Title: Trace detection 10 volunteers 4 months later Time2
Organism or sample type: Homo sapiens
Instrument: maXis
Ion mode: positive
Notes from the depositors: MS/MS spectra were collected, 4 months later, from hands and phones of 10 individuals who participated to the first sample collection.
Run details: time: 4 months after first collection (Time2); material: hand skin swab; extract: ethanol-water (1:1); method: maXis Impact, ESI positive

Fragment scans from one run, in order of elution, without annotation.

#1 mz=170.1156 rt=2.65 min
strong (>30%): 84.085 97.097 107.086 124.117 125.104 137.065 138.072 139.034 141.057 150.925 153.091 155.048 159.066 170.115

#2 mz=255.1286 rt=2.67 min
strong (>30%): 195.097
medium (5-30%): 83.081 137.035 138.026 141.088 164.976 196.103 208.094 209.080 232.066 236.054 237.112 248.121 255.130

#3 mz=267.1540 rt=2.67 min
strong (>30%): 249.111 267.156
medium (5-30%): 129.070 144.056 171.075 181.059 182.003 189.093 206.086 221.110 231.100 249.146 250.113 256.071

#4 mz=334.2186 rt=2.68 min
strong (>30%): 215.129 334.221
medium (5-30%): 107.085 119.082 120.955 137.061 171.098 189.093 216.129 283.224 298.208 304.163 306.089 320.101

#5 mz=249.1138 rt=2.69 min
strong (>30%): 157.087 213.113 231.123 249.115
medium (5-30%): 111.081 131.085 161.068 175.094 189.041 195.101 203.123 227.104 232.124 233.074

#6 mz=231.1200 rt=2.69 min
strong (>30%): 157.086 167.108 213.114 231.122
medium (5-30%): 99.052 158.092 181.040 185.117 195.045 203.131 209.083 213.044 223.085 229.065

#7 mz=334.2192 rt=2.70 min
strong (>30%): 215.127 216.128 334.219
medium (5-30%): 125.095 167.065 173.127 174.129 201.123 232.102 287.091 289.109 305.092 313.121 332.212

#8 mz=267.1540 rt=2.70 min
strong (>30%): 249.112 267.154
medium (5-30%): 157.081 159.082 160.086 185.134 188.084 189.092 219.095 229.993 231.124 237.109 243.106 250.117

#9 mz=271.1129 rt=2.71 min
strong (>30%): 86.060 149.137 180.070 196.134 211.079 213.044 213.159 214.144 229.012 249.738 250.078 251.058 253.118 255.172

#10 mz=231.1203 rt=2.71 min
strong (>30%): 111.082 213.112 231.122
medium (5-30%): 95.048 121.100 148.100 157.088 167.106 170.059 174.163 186.148 203.997 213.040 222.110

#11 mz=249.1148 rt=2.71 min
strong (>30%): 157.086 213.112 231.124 249.113
medium (5-30%): 100.907 111.079 157.061 169.075 174.069 175.095 187.069 197.051 214.114 218.098

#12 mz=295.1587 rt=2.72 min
strong (>30%): 99.042 110.078 137.061 175.113 176.118 178.123 192.092 209.107 215.047 217.139 237.129 276.191 277.124 293.139

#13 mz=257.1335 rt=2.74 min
strong (>30%): 257.135
medium (5-30%): 86.090 116.072 155.076 160.047 167.043 176.985 211.180 217.081 233.122 235.911 240.108 240.142 245.080

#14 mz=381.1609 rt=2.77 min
strong (>30%): 381.165
medium (5-30%): 121.041 139.049 141.069 161.094 167.069 197.079 219.061 305.094 319.171 359.162 363.152 379.166 379.208

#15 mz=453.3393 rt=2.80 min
strong (>30%): 435.335 453.344
medium (5-30%): 114.088 209.164 226.188 227.175 239.083 251.126 321.256 322.250 323.248 339.274 436.330 451.255

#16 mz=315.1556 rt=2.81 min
strong (>30%): 188.075 211.074 253.117 279.139 280.143 297.147 315.154
medium (5-30%): 123.045 205.093 218.082 225.092 235.110 238.092 275.083

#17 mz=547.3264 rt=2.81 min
strong (>30%): 133.085 177.109 547.329
medium (5-30%): 89.059 167.120 221.139 265.174 307.109 309.183 337.103 459.277 503.311 531.259 545.207

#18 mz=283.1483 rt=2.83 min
strong (>30%): 123.041 225.111 240.099 265.140 267.166 283.151
medium (5-30%): 109.068 165.053 166.085 170.882 171.059 264.144 266.143 273.775

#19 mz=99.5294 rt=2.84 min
strong (>30%): 88.461 97.005

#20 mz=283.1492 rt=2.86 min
strong (>30%): 123.042 166.089 247.136 265.145 267.169 283.150
medium (5-30%): 89.058 144.074 159.074 205.119 211.059 213.105 216.079 251.105

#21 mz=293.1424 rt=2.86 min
strong (>30%): 293.143
medium (5-30%): 144.073 145.054 149.102 155.104 161.066 171.075 199.081 205.090 233.069 240.173 271.131 272.099 285.150

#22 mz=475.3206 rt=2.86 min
strong (>30%): 475.325
medium (5-30%): 123.052 174.082 189.092 207.142 211.079 215.135 275.091 295.123 359.143 379.205 388.152 473.167 473.197

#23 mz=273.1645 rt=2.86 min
strong (>30%): 273.168
medium (5-30%): 89.057 97.038 140.078 151.038 173.111 175.055 177.117 183.038 187.063 219.106 226.050 244.165 247.091

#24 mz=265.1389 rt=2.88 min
strong (>30%): 265.141
medium (5-30%): 110.065 159.079 187.074 189.089 195.144 197.073 200.054 209.045 209.109 216.044 243.117 249.111 255.100

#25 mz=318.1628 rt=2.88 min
strong (>30%): 318.164
medium (5-30%): 80.052 111.043 114.088 124.077 144.080 147.046 158.989 177.052 183.068 263.071 271.085 271.108 301.101

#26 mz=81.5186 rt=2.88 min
strong (>30%): 79.016

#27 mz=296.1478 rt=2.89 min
strong (>30%): 89.060 133.084 177.110 199.123 223.068 279.103 279.135 280.141 285.692 296.149
medium (5-30%): 97.063 146.084 229.053 276.099

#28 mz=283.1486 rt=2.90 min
strong (>30%): 123.039 229.117 283.148
medium (5-30%): 84.080 181.054 201.006 224.169 230.093 246.100 247.172 265.115 265.145 271.082 277.811

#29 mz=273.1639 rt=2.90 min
strong (>30%): 273.167
medium (5-30%): 97.106 137.999 143.107 156.175 158.044 177.001 200.057 229.083 241.075 241.173 253.140 262.068 263.078

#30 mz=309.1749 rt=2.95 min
strong (>30%): 309.176
medium (5-30%): 123.082 139.109 144.073 169.045 178.077 181.047 199.181 225.153 259.048 278.071 279.772 286.070 307.151

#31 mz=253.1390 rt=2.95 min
strong (>30%): 253.140
medium (5-30%): 97.101 146.106 147.075 171.117 177.096 189.141 209.120 221.057 235.135 235.165 238.052 242.076 243.003

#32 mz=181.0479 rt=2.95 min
strong (>30%): 181.049
medium (5-30%): 95.044 110.037 119.030 120.081 123.041 134.048 141.962 150.058 153.058 155.063 158.057 163.045 177.987

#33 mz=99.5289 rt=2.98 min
strong (>30%): 79.016 88.004

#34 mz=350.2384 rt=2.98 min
strong (>30%): 350.242
medium (5-30%): 144.076 177.106 185.078 203.089 331.139 332.147 348.237
weak (<5%): 89.060 111.042 133.085 167.067 283.700 316.149

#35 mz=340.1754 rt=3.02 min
strong (>30%): 133.086 340.180
medium (5-30%): 80.052 87.042 89.059 102.070 124.081 129.081 155.101 163.073 177.110 183.073 199.125 221.137

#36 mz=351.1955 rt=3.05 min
strong (>30%): 89.058 133.086 139.054 144.075 166.089 177.111 188.104 232.126 310.086 349.184
medium (5-30%): 121.041 202.105 210.120 323.110

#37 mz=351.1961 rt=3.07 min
strong (>30%): 89.059 310.086
medium (5-30%): 108.054 127.041 133.086 144.077 166.086 170.061 188.106 199.151 203.015 322.123 335.149 349.156

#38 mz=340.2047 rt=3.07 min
strong (>30%): 89.057 102.065 133.084 155.098 163.070 177.112 178.115 221.131
medium (5-30%): 98.060 146.091 243.150 281.111 291.704 327.208

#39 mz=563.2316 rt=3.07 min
strong (>30%): 227.057 245.068 301.095 319.108 563.237
medium (5-30%): 133.086 209.050 228.065 263.078 293.130 302.096 320.112 557.229 560.250

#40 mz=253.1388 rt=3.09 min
strong (>30%): 253.141
medium (5-30%): 127.099 133.098 153.015 167.109 174.053 189.134 217.123 235.092 251.127
weak (<5%): 107.082 209.083 212.153 214.275

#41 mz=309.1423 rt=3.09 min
strong (>30%): 307.151
medium (5-30%): 113.061 129.106 183.095 196.105 251.122 278.153 282.144 286.129 291.131 293.082 299.185 307.181 307.225

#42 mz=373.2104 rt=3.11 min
strong (>30%): 89.059 133.088 144.075 166.089 177.090 188.102 193.155 211.168
medium (5-30%): 109.100 137.092 177.110 191.142 194.161 214.143

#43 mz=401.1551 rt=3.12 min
strong (>30%): 167.069 191.075 217.089 232.127 279.096 310.091 327.150 347.216 351.130 383.153 395.229 399.228 401.161
medium (5-30%): 363.167

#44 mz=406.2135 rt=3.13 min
strong (>30%): 406.216
weak (<5%): 89.057 129.099 177.117 181.048 193.092 221.116 246.122 287.153 292.075 321.245 327.085 395.726 404.205

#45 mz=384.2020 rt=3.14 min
strong (>30%): 89.058 133.083 155.100 177.111 199.125 384.205
medium (5-30%): 102.089 124.079 164.100 221.138 265.163 346.963 362.217 382.191

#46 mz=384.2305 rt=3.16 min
strong (>30%): 89.059 133.084 155.098 177.111 221.137
medium (5-30%): 102.067 124.079 146.089 178.112 199.126 211.089 243.149 265.165 348.206

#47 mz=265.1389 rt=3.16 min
strong (>30%): 265.140
medium (5-30%): 100.075 173.057 190.065 191.105 205.087 209.117 217.084 218.120 220.083 228.127 245.066 246.079 249.147

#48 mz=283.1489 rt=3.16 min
strong (>30%): 283.152
medium (5-30%): 83.045 99.042 114.088 119.052 126.969 139.076 183.100 187.083 209.048 209.158 211.090 237.135 262.281

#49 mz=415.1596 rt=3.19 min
strong (>30%): 89.059 133.086 166.086 177.112 188.102 209.046 210.117 227.058 245.068 263.081 413.201 415.164
medium (5-30%): 144.075 232.130

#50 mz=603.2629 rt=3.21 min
strong (>30%): 227.058 245.070 415.165
medium (5-30%): 209.048 228.061 263.080 416.167 417.165
weak (<5%): 246.070 264.086 324.110 418.169 433.174 603.270

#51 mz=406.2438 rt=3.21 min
strong (>30%): 89.059 102.065 124.080 133.085 155.097 177.111 199.124 221.137
medium (5-30%): 146.092 186.113 227.057 243.151 245.070 265.161

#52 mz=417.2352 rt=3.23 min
strong (>30%): 89.060 133.086 144.076 166.087 177.111 181.049 188.103 209.047 221.128 232.130 254.144 324.109 415.164 417.234

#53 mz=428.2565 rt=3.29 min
strong (>30%): 89.057 123.084 131.066 133.084 146.099 155.099 168.110 177.111 199.135 284.171 334.193 396.204 409.143 413.222

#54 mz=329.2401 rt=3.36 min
strong (>30%): 159.150 311.235 329.241
medium (5-30%): 80.052 100.111 142.123 151.072 169.100 170.117 228.158 239.039 257.152 276.079 312.240

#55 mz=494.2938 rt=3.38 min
strong (>30%): 89.059 133.085 151.039 155.098 177.112 199.125 221.139 313.094
medium (5-30%): 102.068 146.092 169.050 243.147 481.293 483.784

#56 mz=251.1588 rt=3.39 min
strong (>30%): 93.031 93.069 97.068 135.078 154.081 163.045 173.077 176.062 192.109 212.095 216.155 218.090 242.121 251.160

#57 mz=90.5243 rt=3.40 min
strong (>30%): 79.016 79.515 88.024 88.520 90.522

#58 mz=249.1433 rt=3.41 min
strong (>30%): 249.146
medium (5-30%): 84.870 94.077 105.034 109.102 121.093 129.043 147.117 216.070 230.075 231.093 233.122 237.009 240.120

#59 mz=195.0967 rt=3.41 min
strong (>30%): 195.096
medium (5-30%): 81.072 113.055 119.043 121.099 125.984 127.043 131.083 151.113 167.038 177.162 179.139 184.074 185.085

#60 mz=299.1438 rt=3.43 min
strong (>30%): 299.146
medium (5-30%): 97.103 109.066 110.070 112.078 115.968 157.100 169.066 253.125 253.201 263.146 265.145 280.085 286.152

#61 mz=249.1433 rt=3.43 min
strong (>30%): 249.147
medium (5-30%): 81.067 123.081 165.089 175.846 189.051 191.098 210.053 213.161 215.083 217.075 228.108 230.057 233.125

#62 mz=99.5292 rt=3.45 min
strong (>30%): 88.001 88.020 90.522 97.005 99.532
medium (5-30%): 92.612

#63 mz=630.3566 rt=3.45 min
strong (>30%): 89.058 131.072 133.086 335.187 349.179 525.294 613.329 628.364 630.355
medium (5-30%): 168.108 275.134 493.270 537.294 625.341

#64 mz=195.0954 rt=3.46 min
strong (>30%): 132.065 136.076 136.121 161.132 170.067 179.115 180.040 183.063 195.099
medium (5-30%): 122.942 149.019 151.116 153.126 163.075

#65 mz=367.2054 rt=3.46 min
strong (>30%): 367.211
medium (5-30%): 107.047 117.054 132.099 146.094 154.056 164.109 175.098 176.099 251.184 347.168 349.201 365.148 365.193

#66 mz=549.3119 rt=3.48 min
strong (>30%): 133.085 155.093 166.086 188.099 221.118 225.082 232.125 276.151 323.143 393.187 489.305 547.275 547.312 549.312

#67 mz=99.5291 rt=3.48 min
strong (>30%): 81.517 87.514 89.893 99.530
medium (5-30%): 89.640 89.736 97.373

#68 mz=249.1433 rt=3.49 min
strong (>30%): 249.146
medium (5-30%): 99.040 136.072 142.073 148.056 182.035 193.059 197.089 204.054 207.101 218.070 228.107 232.171 237.104

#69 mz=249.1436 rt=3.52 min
strong (>30%): 249.146
medium (5-30%): 125.041 151.113 185.082 185.128 191.079 209.057 209.114 209.959 214.094 214.141 217.016 228.063 233.131

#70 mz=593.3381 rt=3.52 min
strong (>30%): 89.057 133.088 144.075 166.091 177.113 188.101 210.115 219.120 232.126 243.117 254.144 590.859 591.378 593.333

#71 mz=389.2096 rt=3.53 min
strong (>30%): 114.091 133.091 331.204 387.196 389.213
medium (5-30%): 158.072 191.081 221.136 226.104 228.051 233.101 325.127 359.218 372.117

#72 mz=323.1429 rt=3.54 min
strong (>30%): 323.148
medium (5-30%): 99.042 147.031 189.139 259.183 261.144 263.129 291.038 294.181 303.064 304.098 306.217 321.172 321.217

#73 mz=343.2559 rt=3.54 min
strong (>30%): 156.138 173.163 325.251 343.259
medium (5-30%): 100.112 107.040 206.095 251.211 252.194 253.195 269.221 270.210 287.232 337.907

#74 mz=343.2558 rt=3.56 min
strong (>30%): 343.258
medium (5-30%): 100.112 137.065 156.137 157.144 173.162 173.198 181.050 183.100 252.192 269.220 270.207 325.247 326.246

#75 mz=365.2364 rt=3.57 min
strong (>30%): 365.239
medium (5-30%): 88.051 95.085 119.084 139.079 157.100 193.117 213.073 215.120 228.075 237.120 242.098 358.747 363.150

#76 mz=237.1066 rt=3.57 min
strong (>30%): 237.110
medium (5-30%): 93.070 95.089 114.086 161.097 173.130 180.075 193.067 195.095 211.062 218.111 221.185 226.089 229.011

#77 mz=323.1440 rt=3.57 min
strong (>30%): 93.068 109.065 146.055 151.067 159.103 186.015 195.100 219.067 219.129 219.153 255.145 264.137 283.885 285.103

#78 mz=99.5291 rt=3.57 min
strong (>30%): 82.014 88.005 88.018 91.006

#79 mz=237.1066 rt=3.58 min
strong (>30%): 237.109
medium (5-30%): 135.080 161.068 195.097 207.045 227.096
weak (<5%): 83.048 154.049 167.056 177.096 183.087 190.040 191.068 228.099

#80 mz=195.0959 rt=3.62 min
strong (>30%): 195.092
medium (5-30%): 124.030 131.017 137.102 138.067 149.014 151.150 158.984 163.057 164.060 167.105 170.955 172.094 176.080

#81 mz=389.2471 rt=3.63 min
strong (>30%): 389.251
medium (5-30%): 153.052 387.196
weak (<5%): 149.024 185.085 192.097 199.084 220.102 226.113 233.070 276.128 303.137 359.164 369.115

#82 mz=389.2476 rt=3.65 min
strong (>30%): 389.251
weak (<5%): 143.109 161.131 185.044 191.068 195.089 223.059 251.156 275.094 284.150 355.182 373.208 387.222 387.245

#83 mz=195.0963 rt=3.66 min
strong (>30%): 120.029 123.083 135.069 136.072 137.093 147.043 157.015 165.071 171.000 173.051 173.998 174.069 176.064 176.115

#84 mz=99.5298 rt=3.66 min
strong (>30%): 99.046 99.510 99.524
medium (5-30%): 98.981

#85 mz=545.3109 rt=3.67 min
strong (>30%): 89.059 133.086 177.114 199.124 221.137 243.152
medium (5-30%): 127.076 145.080 146.089 155.102 178.116 280.175 309.193 545.306

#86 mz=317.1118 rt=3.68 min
strong (>30%): 107.048 114.095 133.048 133.071 179.072 180.789 185.040 215.082 242.175 317.115
medium (5-30%): 109.101 158.994 236.085 239.126

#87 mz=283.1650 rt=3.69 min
strong (>30%): 107.049 283.164
medium (5-30%): 109.093 133.062 147.081 147.111 171.124 186.053 190.128 202.100 206.152 219.100 265.139 266.133

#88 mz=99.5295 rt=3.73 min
strong (>30%): 79.017 82.990 88.022 97.006 97.040

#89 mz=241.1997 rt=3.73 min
strong (>30%): 241.202
medium (5-30%): 95.084 101.058 110.102 122.977 123.112 127.005 139.108 140.142 173.135 209.088 211.085 214.059 219.103

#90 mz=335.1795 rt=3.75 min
strong (>30%): 335.182
medium (5-30%): 125.065 163.080 165.097 202.111 210.149 213.207 242.107 288.237 288.267 291.154 293.130 318.113 323.081

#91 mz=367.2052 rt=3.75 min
strong (>30%): 365.230 367.209
medium (5-30%): 123.038 191.101 239.131 249.155 267.154 270.207 283.060 288.183 322.187 349.203 365.144 365.193
